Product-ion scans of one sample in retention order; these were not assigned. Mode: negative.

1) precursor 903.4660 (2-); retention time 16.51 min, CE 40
124.8355 = 99 | 126.1142 = 86 | 132.2520 = 91 | 134.9174 = 102 | 138.2293 = 104 | 152.9963 = 131 | 255.7012 = 102 | 290.0887 = 272 | 325.5519 = 124 | 586.4352 = 105 | 791.5396 = 297 | 903.4626 = 999 | 1301.8972 = 108 | 1516.8224 = 160 | 1737.1249 = 130

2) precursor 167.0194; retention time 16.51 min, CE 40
80.9731 = 151 | 95.9097 = 127 | 134.9932 = 172 | 139.0300 = 140 | 146.9184 = 142 | 147.0253 = 999 | 153.0039 = 149

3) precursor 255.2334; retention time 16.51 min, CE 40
63.8082 = 12 | 255.2337 = 999

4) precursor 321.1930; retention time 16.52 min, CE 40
76.9702 = 469 | 84.0766 = 49 | 94.9808 = 69 | 146.1814 = 56 | 150.9891 = 61 | 152.9688 = 56 | 287.1523 = 89 | 303.1819 = 475 | 303.3325 = 54 | 305.1595 = 61 | 321.1929 = 999

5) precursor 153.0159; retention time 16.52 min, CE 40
78.9595 = 45 | 133.0097 = 999 | 153.0160 = 186

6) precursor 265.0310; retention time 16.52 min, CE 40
96.9604 = 174 | 131.0143 = 193 | 133.0094 = 999 | 159.9944 = 115 | 177.1608 = 106 | 177.1800 = 120 | 221.0242 = 258 | 241.9605 = 113 | 265.0339 = 186

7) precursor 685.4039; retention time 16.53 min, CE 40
52.9906 = 51 | 60.9083 = 56 | 124.1184 = 59 | 124.1291 = 52 | 210.9577 = 59 | 302.2863 = 140 | 363.1498 = 350 | 381.1605 = 999 | 423.1158 = 91 | 441.1254 = 130 | 459.1392 = 75 | 625.3851 = 513

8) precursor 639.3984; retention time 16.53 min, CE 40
363.1496 = 341 | 379.1446 = 59 | 395.1754 = 999 | 639.3982 = 336

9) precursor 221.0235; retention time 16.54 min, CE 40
72.9933 = 22 | 87.0072 = 22 | 89.0027 = 107 | 149.1318 = 30 | 177.0170 = 22 | 210.1097 = 26 | 221.0238 = 999

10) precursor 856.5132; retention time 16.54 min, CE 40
78.9593 = 999 | 80.9706 = 169 | 91.9576 = 171 | 117.0922 = 149 | 141.9678 = 167 | 152.9964 = 751 | 176.8709 = 158 | 255.2347 = 216 | 275.9895 = 158 | 283.2646 = 567 | 302.2998 = 701 | 422.3151 = 179 | 438.4846 = 176 | 751.7245 = 173 | 856.5057 = 699

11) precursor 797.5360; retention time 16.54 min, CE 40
119.0623 = 212 | 123.0260 = 180 | 225.2668 = 197 | 283.2641 = 403 | 302.2957 = 999 | 349.3002 = 222 | 462.9505 = 258 | 797.5315 = 723

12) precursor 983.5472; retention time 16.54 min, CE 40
104.9372 = 87 | 105.0503 = 110 | 112.8661 = 104 | 115.9210 = 999 | 130.9449 = 285 | 179.0545 = 107 | 287.9024 = 113 | 385.6949 = 100 | 726.1718 = 118 | 803.0619 = 125 | 891.5994 = 106 | 897.1864 = 123

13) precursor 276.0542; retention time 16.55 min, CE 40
67.9422 = 143 | 81.0623 = 219 | 130.0174 = 698 | 131.0139 = 999 | 144.0329 = 344 | 145.0297 = 354 | 202.9830 = 159 | 276.0544 = 404

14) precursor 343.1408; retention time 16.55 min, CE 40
99.9260 = 367 | 164.9789 = 271 | 177.9032 = 347 | 302.2800 = 591 | 302.3132 = 299 | 343.1407 = 999

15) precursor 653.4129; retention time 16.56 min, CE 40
97.0490 = 215 | 266.2515 = 250 | 356.7532 = 287 | 409.1899 = 999 | 411.6843 = 250 | 653.4111 = 661

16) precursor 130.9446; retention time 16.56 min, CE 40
53.9535 = 58 | 62.9942 = 53 | 80.9697 = 59 | 115.9210 = 999 | 126.1258 = 60

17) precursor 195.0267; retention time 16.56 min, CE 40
131.0145 = 655 | 132.0134 = 603 | 133.0119 = 492 | 137.0268 = 262 | 150.1504 = 227 | 163.0248 = 999 | 175.0245 = 482 | 176.0195 = 248 | 177.0173 = 315

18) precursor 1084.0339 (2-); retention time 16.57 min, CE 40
221.4171 = 169 | 239.3241 = 162 | 290.0881 = 341 | 291.7183 = 186 | 302.2938 = 999 | 312.0121 = 158 | 418.5692 = 152 | 436.9559 = 168 | 623.1921 = 186 | 917.4658 = 334 | 1166.1650 = 219 | 1543.8585 = 245 | 1544.8647 = 496

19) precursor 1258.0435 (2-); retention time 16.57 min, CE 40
179.1041 = 148 | 302.2783 = 235 | 302.3115 = 274 | 539.6696 = 156 | 1249.0142 = 213 | 1249.5344 = 317 | 1250.0260 = 245 | 1258.0419 = 999 | 1488.3090 = 190

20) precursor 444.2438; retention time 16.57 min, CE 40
82.1048 = 181 | 109.8576 = 159 | 109.8661 = 198 | 444.2451 = 999

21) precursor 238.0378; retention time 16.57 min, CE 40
59.0141 = 999 | 60.0174 = 168 | 168.8015 = 142 | 208.8356 = 155

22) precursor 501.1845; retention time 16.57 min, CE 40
67.9109 = 324 | 69.2572 = 362 | 72.2876 = 324 | 80.3637 = 345 | 98.7996 = 360 | 114.1851 = 395 | 120.2579 = 339 | 130.5027 = 332 | 501.1808 = 999

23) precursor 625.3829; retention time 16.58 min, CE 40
210.9569 = 64 | 363.1498 = 307 | 365.1295 = 76 | 381.1600 = 999 | 625.3821 = 200

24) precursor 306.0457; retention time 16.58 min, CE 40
131.0137 = 565 | 174.0245 = 996 | 175.0208 = 910 | 191.2429 = 282 | 228.2253 = 284 | 288.0363 = 999 | 298.8120 = 286

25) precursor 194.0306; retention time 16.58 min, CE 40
61.8925 = 452 | 91.8879 = 454 | 130.0179 = 999 | 162.0287 = 478

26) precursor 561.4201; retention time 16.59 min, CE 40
68.0013 = 158 | 68.9617 = 132 | 257.0789 = 171 | 341.9819 = 185 | 561.4196 = 999

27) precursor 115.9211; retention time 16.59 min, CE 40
99.9261 = 397 | 115.9210 = 999

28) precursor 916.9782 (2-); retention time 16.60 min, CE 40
126.0565 = 62 | 138.0561 = 25 | 142.0512 = 70 | 150.0564 = 25 | 154.0515 = 72 | 168.0671 = 19 | 170.0467 = 25 | 265.2566 = 15 | 290.0888 = 343 | 291.0917 = 51 | 302.2899 = 23 | 308.2971 = 26 | 581.1893 = 17 | 894.9747 = 19 | 895.4782 = 25 | 916.9752 = 999 | 1543.8616 = 135 | 1544.8615 = 173 | 1545.8665 = 90

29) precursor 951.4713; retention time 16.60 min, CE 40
78.9595 = 999 | 79.8933 = 90 | 84.0321 = 81 | 152.9963 = 260 | 245.9379 = 124 | 269.9354 = 162 | 283.2662 = 572 | 287.9461 = 122 | 302.2928 = 109 | 379.8651 = 81 | 554.2062 = 126 | 611.3032 = 97 | 674.2757 = 86 | 721.2783 = 89 | 758.7363 = 86 | 951.4708 = 848

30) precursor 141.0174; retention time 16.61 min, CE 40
56.3258 = 118 | 59.0140 = 999 | 61.5751 = 118 | 66.2836 = 107 | 100.0955 = 137

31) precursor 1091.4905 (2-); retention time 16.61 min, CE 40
195.2601 = 22 | 256.0595 = 21 | 284.1774 = 27 | 290.0891 = 428 | 302.2986 = 34 | 340.2036 = 24 | 346.0078 = 46 | 347.0070 = 34 | 496.0966 = 24 | 637.1096 = 80 | 638.1040 = 55 | 765.4972 = 32 | 980.9348 = 34 | 981.4472 = 36 | 1091.4886 = 999 | 1310.6932 = 46 | 1544.8939 = 49 | 1602.8085 = 54 | 1891.8778 = 104 | 1892.8723 = 165 | 1893.8507 = 113 | 2132.6562 = 26

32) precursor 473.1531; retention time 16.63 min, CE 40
58.0515 = 112 | 73.0764 = 102 | 95.9237 = 94 | 117.0842 = 112 | 228.9288 = 171 | 302.2808 = 158 | 423.1177 = 152 | 473.1537 = 999

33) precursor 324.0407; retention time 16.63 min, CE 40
80.9723 = 507 | 89.8736 = 530 | 130.0185 = 675 | 131.8947 = 504 | 156.1906 = 484 | 292.0149 = 632 | 302.2688 = 957 | 302.3085 = 999 | 309.2607 = 585

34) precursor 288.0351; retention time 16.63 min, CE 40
64.0970 = 159 | 80.9705 = 245 | 250.9037 = 181 | 288.0369 = 999

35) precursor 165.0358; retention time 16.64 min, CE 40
74.9036 = 126 | 117.9455 = 146 | 118.9252 = 217 | 145.0301 = 910 | 146.0295 = 185 | 149.0101 = 999

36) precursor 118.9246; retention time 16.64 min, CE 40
50.3498 = 17 | 101.9241 = 29 | 118.9246 = 999

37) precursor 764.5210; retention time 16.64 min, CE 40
59.0141 = 183 | 78.9594 = 246 | 116.1133 = 64 | 227.2028 = 431 | 255.2330 = 369 | 255.9498 = 61 | 274.8814 = 66 | 281.2493 = 510 | 302.2780 = 230 | 303.2333 = 999 | 458.6940 = 77 | 478.2922 = 126 | 690.5083 = 315 | 752.5849 = 62 | 764.5171 = 262

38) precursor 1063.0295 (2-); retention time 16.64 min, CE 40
151.7157 = 66 | 233.2392 = 82 | 290.0890 = 999 | 302.2964 = 294 | 378.4864 = 68 | 407.0448 = 66 | 457.0768 = 72 | 581.1840 = 225 | 721.0936 = 77 | 752.5205 = 75 | 866.5435 = 79 | 894.3294 = 78 | 917.4805 = 680 | 917.9830 = 550 | 918.4785 = 231 | 937.2580 = 82 | 1269.9225 = 71 | 1544.8711 = 616 | 1545.8677 = 533 | 1546.8616 = 175 | 1782.6113 = 87

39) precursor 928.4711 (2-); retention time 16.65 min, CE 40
172.8254 = 424 | 194.1248 = 510 | 210.0374 = 552 | 237.3703 = 414 | 246.4866 = 422 | 246.8250 = 396 | 290.0892 = 442 | 302.2678 = 965 | 302.3076 = 999 | 333.3786 = 451 | 351.1177 = 429 | 419.6772 = 595 | 513.2756 = 468 | 933.0495 = 463

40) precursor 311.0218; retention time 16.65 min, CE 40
203.8186 = 327 | 225.9473 = 339 | 233.0223 = 336 | 283.0865 = 394 | 293.0126 = 437 | 302.2733 = 999 | 302.3141 = 655

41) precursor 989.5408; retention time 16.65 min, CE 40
108.5383 = 109 | 251.5421 = 137 | 501.0915 = 999 | 689.0410 = 126 | 727.3003 = 269

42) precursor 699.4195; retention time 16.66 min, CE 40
172.9521 = 306 | 255.2366 = 375 | 281.2492 = 635 | 302.3091 = 999 | 330.2861 = 293 | 386.4348 = 292 | 395.1774 = 624 | 639.3974 = 372

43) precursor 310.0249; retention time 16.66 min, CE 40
78.6223 = 286 | 90.2143 = 274 | 107.0961 = 235 | 154.3632 = 274 | 292.0155 = 454 | 302.2870 = 999

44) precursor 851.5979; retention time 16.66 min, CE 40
302.2911 = 999 | 591.3318 = 306 | 603.8005 = 187 | 607.3683 = 818 | 851.5861 = 674

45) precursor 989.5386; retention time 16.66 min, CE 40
129.9140 = 156 | 207.0693 = 155 | 256.1532 = 165 | 302.2698 = 315 | 302.3115 = 460 | 346.2365 = 164 | 501.0942 = 999 | 615.2043 = 172 | 727.2999 = 184 | 745.3130 = 249

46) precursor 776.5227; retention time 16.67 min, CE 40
85.9721 = 417 | 154.9761 = 552 | 269.2494 = 999 | 302.2983 = 610 | 327.2321 = 639 | 409.4606 = 491

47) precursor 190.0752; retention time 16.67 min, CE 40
55.9951 = 183 | 57.9097 = 170 | 57.9982 = 269 | 58.9948 = 999 | 108.9972 = 238 | 150.9656 = 169

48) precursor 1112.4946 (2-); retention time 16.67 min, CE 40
223.2727 = 97 | 290.0882 = 316 | 302.3067 = 314 | 443.4384 = 109 | 1112.4952 = 999 | 1934.8545 = 166

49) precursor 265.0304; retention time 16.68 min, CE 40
73.0833 = 56 | 96.9608 = 59 | 131.0137 = 227 | 133.0093 = 999 | 170.9742 = 57 | 221.0236 = 277 | 247.0185 = 103 | 258.0126 = 64 | 265.0291 = 216

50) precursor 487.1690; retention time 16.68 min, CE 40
55.5444 = 164 | 90.2227 = 163 | 109.5616 = 184 | 114.1826 = 230 | 208.5749 = 181 | 302.2950 = 821 | 487.1690 = 999

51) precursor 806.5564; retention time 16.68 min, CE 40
78.9592 = 683 | 148.0732 = 238 | 253.2189 = 496 | 255.2339 = 999 | 276.0190 = 282 | 298.8357 = 281 | 336.1883 = 302 | 500.8351 = 266 | 506.9417 = 244 | 654.9260 = 257

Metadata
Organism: Mus musculus
Instrument: Thermo Q Exactive HF hybrid Orbitrap
Study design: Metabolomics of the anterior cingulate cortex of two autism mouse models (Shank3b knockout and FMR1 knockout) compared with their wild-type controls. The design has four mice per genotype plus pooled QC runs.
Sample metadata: genotype: FMR1 knockout; material: anterior cingulate cortex; sample source: Anterior Cingulate Cortex; chromatography: Reversed phase; Thermo Hypersil GOLD aQ (100 x 2.1mm,1.9um); treatment: KO
Project: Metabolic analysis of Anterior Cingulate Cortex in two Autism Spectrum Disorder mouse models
